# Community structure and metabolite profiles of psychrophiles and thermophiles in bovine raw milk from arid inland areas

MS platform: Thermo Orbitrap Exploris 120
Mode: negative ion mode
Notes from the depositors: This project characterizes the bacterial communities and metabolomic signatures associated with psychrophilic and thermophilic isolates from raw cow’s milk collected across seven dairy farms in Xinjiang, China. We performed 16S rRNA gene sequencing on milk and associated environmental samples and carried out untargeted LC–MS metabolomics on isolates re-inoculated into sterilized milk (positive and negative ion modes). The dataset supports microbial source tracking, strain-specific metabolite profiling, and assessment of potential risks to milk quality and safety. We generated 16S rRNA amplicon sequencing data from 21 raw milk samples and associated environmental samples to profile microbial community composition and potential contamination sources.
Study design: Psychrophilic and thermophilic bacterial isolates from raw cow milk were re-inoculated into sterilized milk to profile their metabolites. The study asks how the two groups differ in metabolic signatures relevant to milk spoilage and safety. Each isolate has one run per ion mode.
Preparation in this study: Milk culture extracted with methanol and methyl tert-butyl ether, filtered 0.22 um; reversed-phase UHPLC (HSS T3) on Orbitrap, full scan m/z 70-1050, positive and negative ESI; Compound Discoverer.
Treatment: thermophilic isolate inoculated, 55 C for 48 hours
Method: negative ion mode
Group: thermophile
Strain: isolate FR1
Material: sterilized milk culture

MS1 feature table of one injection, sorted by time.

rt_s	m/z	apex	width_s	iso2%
53	173.010	2.6e4	2	-
53	288.954	2.3e5	5	-
53	356.941	1.5e5	5	-
53	144.924	1.2e5	5	-
53	142.051	8.8e4	3	-
53	574.863	6.1e4	6	-
53	440.903	4.9e4	7	-
53	494.201	4.8e4	2	-
53	248.078	3.5e4	3	-
53	317.992	3.0e4	2	-
53	598.881	2.7e4	5	-
54	130.945	1.3e5	3	-
54	245.115	1.1e5	3	-
54	165.020	7.2e4	3	-
54	134.048	6.5e4	2	-
54	101.934	6.2e4	4	-
54	291.121	6.0e4	3	-
54	281.092	3.9e4	2	-
54	203.104	3.9e4	2	-
54	183.030	3.8e4	2	-
54	492.917	3.3e4	5	-
54	422.913	1.0e5	6	-
54	370.900	5.4e4	11	-
54	166.051	4.8e4	2	-
54	115.921	3.5e4	4	-
54	152.036	2.7e4	3	-
54	220.966	1.4e5	5	-
54	354.926	1.2e5	8	-
54	332.923	8.9e4	4	-
54	304.928	5.9e4	4	-
54	468.898	3.5e4	4	-
54	132.924	2.5e4	3	-
55	218.951	9.7e4	6	-
55	152.979	8.0e4	5	-
55	264.935	7.4e4	4	-
55	400.910	5.0e4	4	-
55	234.925	4.8e4	6	-
55	241.084	4.7e4	6	-
55	326.931	3.6e4	14	-
55	522.849	2.9e4	8	-
